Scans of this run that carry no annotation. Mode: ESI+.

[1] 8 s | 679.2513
MZ = [243.0976, 337.0110, 337.1048, 338.1066, 365.1355, 366.1394, 367.1411, 391.0862]
y = [2, 1, 62, 8, 100, 23, 5, 1]

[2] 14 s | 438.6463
MZ = [126.0554, 138.0553, 143.0190, 144.0657, 161.0296, 168.0656, 169.0345, 185.0303, 186.0757, 187.0445, 203.0405, 204.0865, 245.0507, 246.0537, 263.0612, 264.0638, 305.0729, 366.1401]
y = [23, 100, 11, 24, 14, 30, 9, 10, 24, 15, 13, 26, 52, 11, 48, 11, 14, 10]

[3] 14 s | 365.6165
MZ = [96.0457, 126.0548, 138.0548, 143.0184, 144.0663, 155.0195, 161.0300, 168.0668, 173.0302, 185.0350, 186.0769, 187.0442, 197.0314, 203.0531, 204.0869, 244.0686, 245.0513, 263.0630]
y = [11, 15, 100, 9, 14, 8, 16, 20, 9, 13, 8, 15, 13, 46, 9, 8, 27, 25]

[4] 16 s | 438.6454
MZ = [126.0553, 138.0551, 143.0193, 144.0659, 161.0303, 168.0652, 169.0346, 173.0302, 185.0292, 186.0756, 187.0435, 203.0397, 204.0870, 245.0508, 263.0599, 264.0640, 305.0711, 366.1377]
y = [18, 100, 13, 20, 13, 30, 10, 11, 10, 24, 21, 12, 29, 55, 59, 13, 21, 12]

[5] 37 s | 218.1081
MZ = [95.0519, 105.0379, 121.0632, 124.0737, 133.0164, 151.0276, 179.0022, 197.0126, 215.0242, 218.1083]
y = [45, 65, 28, 31, 36, 46, 88, 100, 86, 83]

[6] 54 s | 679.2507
MZ = [243.0999, 337.0042, 337.1047, 338.1090, 339.1069, 365.1364, 366.1405, 367.1460]
y = [2, 1, 53, 14, 2, 100, 22, 4]

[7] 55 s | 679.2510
MZ = [243.0979, 337.1057, 338.1105, 365.0671, 365.1361, 366.1413, 367.1396]
y = [2, 44, 10, 3, 100, 20, 4]

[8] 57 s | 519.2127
MZ = [118.0664, 144.0816, 146.0610, 147.0629, 149.0615, 159.0914, 188.0705, 189.0754, 205.0438, 205.0975, 206.1004, 337.1061, 338.1100]
y = [2, 1, 7, 1, 2, 4, 100, 13, 1, 26, 2, 11, 2]

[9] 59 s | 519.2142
MZ = [130.0689, 132.0804, 144.0791, 146.0599, 147.0663, 149.0603, 159.0926, 170.0594, 188.0707, 189.0747, 205.0974, 206.0725, 206.1050, 217.0745, 337.1071, 338.1100]
y = [1, 2, 2, 11, 2, 2, 4, 1, 100, 15, 21, 2, 3, 1, 14, 1]

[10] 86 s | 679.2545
MZ = [211.1448, 337.1055, 338.1096, 365.0444, 365.1369, 366.0925, 366.1405, 367.1414]
y = [4, 57, 10, 2, 100, 2, 21, 3]

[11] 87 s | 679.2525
MZ = [211.1451, 337.1048, 338.1074, 365.1365, 366.1412, 367.1413]
y = [4, 44, 10, 100, 18, 3]

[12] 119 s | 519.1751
MZ = [149.0608, 199.0270, 217.0380, 235.0496, 236.0524, 337.1046, 359.1017, 360.1077, 377.1133]
y = [8, 14, 58, 93, 11, 22, 100, 15, 5]

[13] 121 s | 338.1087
MZ = [105.0364, 181.0191, 197.0134, 217.0411, 235.0502, 261.0318, 338.1086]
y = [15, 16, 25, 17, 41, 13, 100]

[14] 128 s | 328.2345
MZ = [89.0620, 105.0343, 133.0874, 149.0603, 283.1758]
y = [8, 31, 12, 100, 5]

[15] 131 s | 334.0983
MZ = [105.0341, 106.0374, 149.0605, 150.0633, 151.0668, 197.0148, 215.0236, 285.0642]
y = [26, 1, 100, 11, 1, 2, 2, 1]

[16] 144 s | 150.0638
MZ = [77.0409, 78.0444, 95.0508, 105.0014, 105.0355, 106.0448]
y = [20, 3, 29, 3, 100, 5]

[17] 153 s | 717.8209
MZ = [126.0552, 138.0561, 139.0588, 144.0650, 168.0668, 186.0761, 204.0864, 227.1025, 230.1164, 261.1201, 345.1777, 366.1406, 367.1400, 501.1625, 571.2926, 589.3015, 704.3629, 705.3701]
y = [23, 100, 6, 10, 45, 24, 42, 6, 8, 6, 8, 20, 8, 6, 7, 9, 49, 14]

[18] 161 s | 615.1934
MZ = [279.0916, 301.0745, 302.0771, 337.1067, 338.1109, 339.1132, 339.1414]
y = [2, 12, 2, 100, 19, 3, 2]

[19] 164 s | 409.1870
MZ = [105.0351, 120.0818, 129.1057, 223.1012, 391.1963, 392.1977, 407.1919, 409.1857]
y = [4, 4, 5, 3, 22, 4, 11, 100]

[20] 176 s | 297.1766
MZ = [81.0702, 105.0343, 105.0696, 121.0672, 135.0835, 149.0245, 151.1244, 179.1202, 215.0264, 216.1253, 233.1652, 237.0763, 261.1625, 263.1763, 279.1724, 280.1779, 295.1632, 297.1775]
y = [7, 11, 9, 30, 7, 22, 16, 23, 10, 7, 34, 7, 99, 8, 60, 16, 9, 100]

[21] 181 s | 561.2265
MZ = [213.0447, 231.0561, 232.0586, 249.0661, 250.0700, 251.0668, 267.0770, 272.0797, 277.0706, 337.1073, 338.1106, 387.1356, 388.1393, 389.1430, 391.1353, 405.1470, 406.1527]
y = [9, 40, 4, 74, 7, 2, 2, 1, 3, 17, 2, 100, 16, 4, 1, 5, 1]

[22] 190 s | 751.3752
MZ = [126.0570, 138.0565, 139.0588, 144.0670, 168.0670, 186.0783, 199.1099, 204.0883, 205.0918, 227.1768, 294.1826, 312.1941, 366.1431, 367.1471, 426.2404, 545.2983, 546.3025, 547.3032]
y = [17, 100, 6, 7, 56, 31, 8, 61, 6, 6, 10, 7, 46, 7, 8, 75, 18, 6]

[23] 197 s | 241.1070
MZ = [82.0546, 91.0571, 95.0498, 98.9768, 105.0348, 119.0883, 121.0656, 137.1014, 139.1250, 140.1280, 149.0991, 153.0978, 181.1301, 193.1704, 197.1339, 221.1682, 223.1505, 239.1785]
y = [6, 3, 4, 2, 12, 2, 4, 2, 100, 9, 2, 2, 3, 3, 3, 2, 3, 31]

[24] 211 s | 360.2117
MZ = [89.0616, 105.0360, 121.0672, 133.0871, 149.0615, 159.0694, 163.0288, 163.0779, 164.0808, 181.0507, 207.0565, 216.1265, 233.0740, 240.1134, 251.0798, 263.0853, 277.0994, 337.1760]
y = [17, 60, 21, 12, 9, 10, 9, 100, 11, 11, 21, 11, 15, 10, 16, 11, 12, 23]

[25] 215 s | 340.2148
MZ = [89.0601, 105.0353, 105.0719, 121.0669, 123.0828, 133.1011, 163.0781, 181.0511, 205.1433, 223.1496, 226.1811, 245.0728, 303.2134, 321.1817, 321.2217, 322.2268, 338.1147, 338.1666]
y = [8, 100, 8, 39, 13, 11, 90, 18, 8, 8, 9, 10, 11, 13, 39, 11, 16, 9]

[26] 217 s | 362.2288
MZ = [87.0465, 89.0620, 105.0354, 121.0658, 124.0839, 133.0884, 154.1249, 163.0776, 172.1357, 200.0974, 213.1062, 255.1165, 257.1091, 273.1281, 301.1224, 343.2066, 345.1921, 362.2320]
y = [12, 65, 81, 35, 13, 30, 14, 100, 12, 16, 18, 17, 14, 47, 26, 14, 11, 12]

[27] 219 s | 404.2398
MZ = [87.0452, 89.0620, 133.0879, 144.0803, 161.0686, 174.0739, 177.1145, 207.0564, 218.1027, 225.1479, 233.0758, 240.1129, 251.0840, 262.1275, 277.0997, 321.1274, 381.2021, 381.7016]
y = [25, 93, 100, 32, 16, 19, 49, 34, 23, 21, 30, 17, 39, 17, 53, 22, 34, 18]

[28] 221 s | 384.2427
MZ = [73.0314, 80.0586, 89.0619, 102.0689, 105.0360, 121.0673, 133.0876, 149.0608, 177.1152, 177.1436, 205.1353, 223.1479, 247.0902, 329.2266, 347.2370, 348.2401, 365.2491, 366.2531]
y = [29, 13, 63, 19, 12, 9, 56, 14, 23, 14, 15, 12, 10, 10, 29, 17, 100, 23]

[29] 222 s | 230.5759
MZ = [77.0414, 95.0514, 100.9929, 105.0362, 106.0395, 117.0030, 119.0040, 145.0199, 149.0626, 150.0656, 160.9941, 163.0310, 179.0051, 181.0412, 197.0159, 198.0193, 215.0264, 216.0302]
y = [6, 11, 2, 100, 10, 2, 2, 2, 56, 8, 11, 5, 24, 3, 42, 3, 57, 5]

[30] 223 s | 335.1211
MZ = [105.0361, 106.0395, 145.0201, 149.0626, 160.9942, 163.0306, 179.0048, 181.0414, 197.0157, 207.0575, 215.0266, 225.0681, 230.0744, 231.0766, 249.0478, 267.0589, 285.0694, 286.0725]
y = [89, 7, 8, 21, 10, 21, 21, 15, 37, 16, 56, 10, 100, 4, 7, 35, 51, 6]

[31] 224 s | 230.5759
MZ = [77.0416, 95.0517, 100.9943, 105.0364, 106.0403, 117.0031, 145.0199, 149.0627, 150.0661, 160.9946, 163.0305, 179.0048, 180.0097, 181.0416, 197.0156, 198.0188, 215.0264, 216.0304]
y = [7, 12, 3, 100, 9, 3, 3, 50, 8, 12, 5, 29, 3, 3, 48, 5, 72, 6]

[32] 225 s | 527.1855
MZ = [125.0623, 140.0498, 153.0581, 154.0652, 155.0733, 181.0527, 182.0560, 185.0844, 186.0880, 199.0631, 325.0961, 326.0995, 343.1093]
y = [2, 2, 9, 2, 5, 100, 12, 22, 2, 5, 6, 1, 2]

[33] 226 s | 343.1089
MZ = [105.0363, 106.0395, 121.0665, 149.0624, 150.9869, 163.0783, 181.0528, 207.1515, 215.0257, 225.1639, 230.0731, 239.0039, 265.0205, 283.0302, 284.0334, 305.2268, 323.2401, 341.2480]
y = [100, 13, 13, 32, 11, 58, 41, 7, 7, 10, 7, 13, 7, 40, 7, 12, 8, 8]

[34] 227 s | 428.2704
MZ = [58.0455, 73.0325, 80.0573, 87.0464, 89.0625, 90.0678, 102.0707, 105.0362, 121.0685, 124.0830, 133.0887, 149.0633, 177.1160, 229.0518, 233.0821, 247.0904, 273.0756, 425.2614]
y = [11, 29, 21, 15, 100, 9, 7, 32, 9, 16, 75, 15, 21, 10, 40, 7, 12, 10]

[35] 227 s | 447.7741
MZ = [87.0478, 89.0615, 105.0356, 121.0666, 133.0882, 144.0786, 149.0628, 166.0944, 177.1151, 196.0881, 230.0750, 233.0807, 234.0872, 235.0880, 240.1171, 277.1007, 425.2318, 445.2387]
y = [20, 67, 29, 16, 99, 22, 34, 18, 52, 20, 15, 98, 88, 100, 19, 25, 24, 18]

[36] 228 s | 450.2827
MZ = [73.0308, 80.0570, 87.0468, 89.0626, 102.0695, 105.0371, 121.0675, 124.0824, 133.0884, 146.0952, 149.0617, 149.0991, 177.1149, 233.0829, 237.1148, 285.0681, 447.2438, 447.7452]
y = [9, 20, 14, 85, 31, 10, 13, 13, 100, 9, 17, 10, 18, 22, 8, 10, 32, 18]

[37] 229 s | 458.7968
MZ = [73.0315, 80.0583, 87.0472, 89.0625, 102.0703, 124.0821, 133.0888, 144.0802, 149.0629, 155.1027, 177.1154, 221.1420, 233.0818, 234.0856, 247.0611, 251.1307, 251.1652, 457.2421]
y = [12, 9, 11, 71, 13, 16, 100, 11, 8, 8, 40, 10, 61, 8, 17, 8, 19, 16]

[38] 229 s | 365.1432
MZ = [91.0562, 105.0364, 105.0726, 107.0881, 121.0677, 122.0727, 149.0614, 163.1145, 179.0045, 192.1101, 197.0181, 215.0275, 251.1292, 288.2005, 306.2131, 348.2246, 349.2025, 365.1433]
y = [11, 18, 100, 12, 26, 11, 20, 14, 10, 15, 11, 16, 47, 19, 39, 20, 37, 77]

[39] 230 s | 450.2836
MZ = [73.0319, 80.0581, 87.0471, 89.0621, 102.0704, 121.0665, 124.0836, 133.0880, 149.0621, 177.1148, 215.0266, 233.0824, 237.1153, 239.0645, 257.0735, 275.0857, 433.2732, 448.2720]
y = [36, 25, 18, 98, 29, 18, 22, 100, 29, 26, 11, 44, 12, 11, 29, 46, 9, 13]

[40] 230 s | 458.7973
MZ = [73.0311, 87.0477, 89.0623, 102.0711, 103.0422, 121.0674, 124.0812, 133.0884, 155.1014, 177.1159, 215.0270, 233.0826, 245.0733, 247.0591, 249.1483, 251.1641, 270.2089, 457.2384]
y = [11, 18, 72, 15, 11, 12, 12, 100, 12, 28, 10, 66, 9, 12, 18, 14, 14, 12]

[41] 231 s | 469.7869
MZ = [89.0625, 102.0688, 105.0360, 121.0676, 131.0860, 133.0891, 144.0811, 149.0624, 177.1149, 221.1419, 233.0790, 240.1167, 259.0945, 261.1133, 391.2133, 451.2927, 467.2675, 468.2787]
y = [71, 14, 16, 13, 28, 100, 14, 18, 49, 28, 27, 14, 12, 35, 12, 15, 48, 13]

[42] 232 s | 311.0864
MZ = [92.0521, 93.0573, 108.0468, 110.0619, 125.0608, 127.0524, 141.0558, 154.0640, 155.0713, 156.0143, 156.0797, 157.0177, 157.0823, 173.0616, 218.0270, 230.0840, 245.1073, 311.0867]
y = [21, 2, 37, 3, 3, 4, 4, 11, 8, 40, 100, 3, 6, 8, 8, 4, 11, 18]

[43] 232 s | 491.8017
MZ = [89.0623, 102.0705, 124.0840, 133.0885, 144.0791, 149.0642, 166.0940, 177.1159, 207.0589, 218.1070, 221.1426, 233.0797, 251.0843, 277.1017, 281.1383, 285.0775, 469.2587, 489.2744]
y = [69, 12, 19, 100, 49, 10, 12, 70, 13, 15, 20, 21, 14, 14, 10, 12, 13, 12]

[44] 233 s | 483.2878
MZ = [73.0313, 87.0469, 89.0624, 90.0663, 102.0709, 124.0820, 131.0685, 133.0887, 144.0802, 175.1143, 177.1156, 178.1167, 215.0266, 267.0620, 275.0942, 285.0681, 480.2605, 481.2629]
y = [10, 14, 97, 9, 17, 12, 7, 100, 14, 6, 42, 7, 7, 12, 8, 13, 7, 15]

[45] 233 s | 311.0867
MZ = [92.0522, 108.0468, 109.0492, 110.0623, 125.0611, 127.0525, 141.0562, 154.0645, 155.0716, 156.0145, 156.0798, 157.0176, 157.0828, 173.0614, 218.0269, 230.0845, 245.1075, 311.0868]
y = [24, 39, 2, 3, 3, 4, 4, 11, 8, 40, 100, 3, 7, 7, 8, 4, 11, 16]

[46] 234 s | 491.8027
MZ = [80.0579, 87.0479, 89.0622, 102.0713, 121.0677, 124.0827, 133.0889, 144.0785, 155.1028, 177.1146, 233.0827, 251.0838, 267.0571, 279.1610, 281.1456, 283.1579, 285.0725, 489.2809]
y = [14, 13, 100, 30, 13, 21, 78, 13, 14, 35, 26, 9, 12, 10, 12, 19, 10, 19]

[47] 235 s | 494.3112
MZ = [73.0312, 80.0579, 87.0466, 89.0625, 102.0709, 111.0751, 124.0829, 133.0883, 146.0968, 149.0626, 155.1028, 177.1151, 233.0818, 267.0627, 283.1570, 285.0724, 491.2718, 491.7781]
y = [16, 27, 14, 71, 39, 10, 21, 100, 9, 13, 12, 44, 21, 17, 29, 16, 21, 8]

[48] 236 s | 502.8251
MZ = [87.0464, 89.0624, 102.0698, 121.0678, 124.0816, 131.0716, 133.0889, 144.0809, 177.1154, 197.0164, 221.1454, 233.0797, 277.1094, 285.0681, 295.0537, 313.0630, 500.3049, 501.2711]
y = [14, 74, 19, 9, 12, 9, 100, 17, 44, 10, 11, 12, 9, 12, 13, 12, 9, 14]

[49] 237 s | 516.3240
MZ = [73.0315, 80.0579, 87.0469, 89.0620, 90.0657, 102.0701, 124.0840, 133.0892, 146.0979, 155.1017, 177.1157, 211.1746, 233.0824, 305.1433, 306.1486, 513.2883, 513.7912, 514.2919]
y = [12, 18, 9, 74, 8, 30, 27, 100, 8, 14, 36, 18, 15, 49, 8, 13, 8, 11]

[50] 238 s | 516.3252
MZ = [73.0321, 80.0577, 87.0476, 89.0632, 102.0712, 124.0841, 133.0887, 144.1066, 177.1163, 211.1721, 233.0834, 277.1023, 305.1422, 306.1447, 307.1547, 308.1859, 318.1819, 513.2919]
y = [16, 18, 13, 76, 32, 17, 96, 9, 28, 16, 21, 10, 100, 28, 11, 9, 9, 12]

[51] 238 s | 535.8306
MZ = [80.0580, 87.0458, 89.0626, 102.0704, 124.0828, 133.0888, 144.0807, 155.1019, 166.0932, 177.1144, 221.1442, 277.1021, 297.0488, 325.1349, 325.1678, 326.1398, 337.1085, 533.2974]
y = [13, 10, 82, 18, 15, 100, 22, 11, 12, 54, 13, 11, 11, 42, 11, 10, 10, 14]

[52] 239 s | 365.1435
MZ = [105.0708, 107.0532, 109.0657, 121.0680, 129.0735, 149.0618, 150.0964, 159.0858, 255.0924, 273.1039, 281.0760, 299.0869, 317.0979, 347.1982, 349.2072, 363.1878, 363.2206, 365.1429]
y = [22, 15, 21, 23, 15, 30, 21, 16, 25, 17, 31, 49, 93, 17, 33, 31, 30, 100]

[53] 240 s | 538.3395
MZ = [73.0324, 80.0579, 87.0466, 89.0624, 90.0666, 102.0708, 111.0761, 124.0843, 131.0750, 133.0886, 155.1020, 177.1155, 265.1096, 325.1308, 326.1353, 337.1129, 535.3041, 536.3409]
y = [10, 25, 15, 81, 8, 35, 9, 24, 8, 100, 13, 34, 9, 26, 10, 16, 21, 9]

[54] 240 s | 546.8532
MZ = [80.0573, 87.0467, 89.0625, 102.0715, 124.0843, 131.0741, 133.0889, 144.0802, 155.1015, 177.1156, 221.1428, 233.0835, 234.0871, 335.1895, 337.1113, 338.1157, 339.1160, 545.2984]
y = [2, 2, 19, 6, 3, 2, 26, 3, 3, 12, 3, 15, 2, 2, 100, 16, 3, 6]

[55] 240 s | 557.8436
MZ = [89.0629, 102.0709, 124.0849, 131.0735, 133.0884, 134.0929, 144.0804, 155.1043, 166.0932, 175.0994, 177.1154, 221.1404, 233.0817, 259.0907, 277.1024, 283.1825, 349.1716, 349.2032]
y = [85, 10, 11, 9, 100, 9, 39, 10, 32, 8, 72, 18, 12, 11, 15, 8, 8, 9]

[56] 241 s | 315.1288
MZ = [95.0509, 105.0362, 105.0724, 106.0396, 106.0746, 121.0678, 149.0627, 150.0659, 151.0675, 193.1379, 297.2021, 298.2061]
y = [2, 37, 14, 3, 1, 2, 100, 10, 1, 4, 8, 2]

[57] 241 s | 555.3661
MZ = [73.0301, 87.0464, 89.0626, 102.0712, 120.0840, 124.0832, 133.0891, 144.0808, 146.0995, 155.1027, 166.0930, 177.1160, 178.1198, 188.1049, 259.0871, 277.1022, 325.1171, 553.3135]
y = [10, 10, 57, 11, 9, 11, 100, 17, 7, 10, 10, 52, 9, 8, 10, 14, 7, 22]

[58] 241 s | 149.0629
MZ = [77.0414, 78.0451, 95.0520, 105.0375, 105.0735, 106.0434, 149.0628]
y = [26, 2, 34, 100, 3, 6, 19]

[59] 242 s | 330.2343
MZ = [85.0316, 86.1000, 105.0365, 105.0717, 109.1040, 121.0320, 121.0673, 144.1050, 145.0532, 145.1048, 147.1198, 149.0629, 150.0657, 159.1191, 165.0591, 238.1852, 284.2255, 330.2341]
y = [59, 6, 26, 4, 6, 3, 2, 13, 16, 5, 4, 100, 5, 5, 3, 4, 3, 32]

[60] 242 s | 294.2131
MZ = [93.0731, 95.0885, 103.0568, 105.0726, 106.0763, 132.0849, 151.1144, 192.1059, 197.0170, 215.0261, 216.1795, 217.1827, 234.1900, 235.1934, 275.2164, 276.1995, 277.2062, 294.2143]
y = [2, 4, 5, 100, 7, 2, 3, 8, 2, 5, 11, 2, 28, 3, 4, 9, 2, 12]

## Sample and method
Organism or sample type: Homo sapiens
Mass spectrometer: maXis
Preparation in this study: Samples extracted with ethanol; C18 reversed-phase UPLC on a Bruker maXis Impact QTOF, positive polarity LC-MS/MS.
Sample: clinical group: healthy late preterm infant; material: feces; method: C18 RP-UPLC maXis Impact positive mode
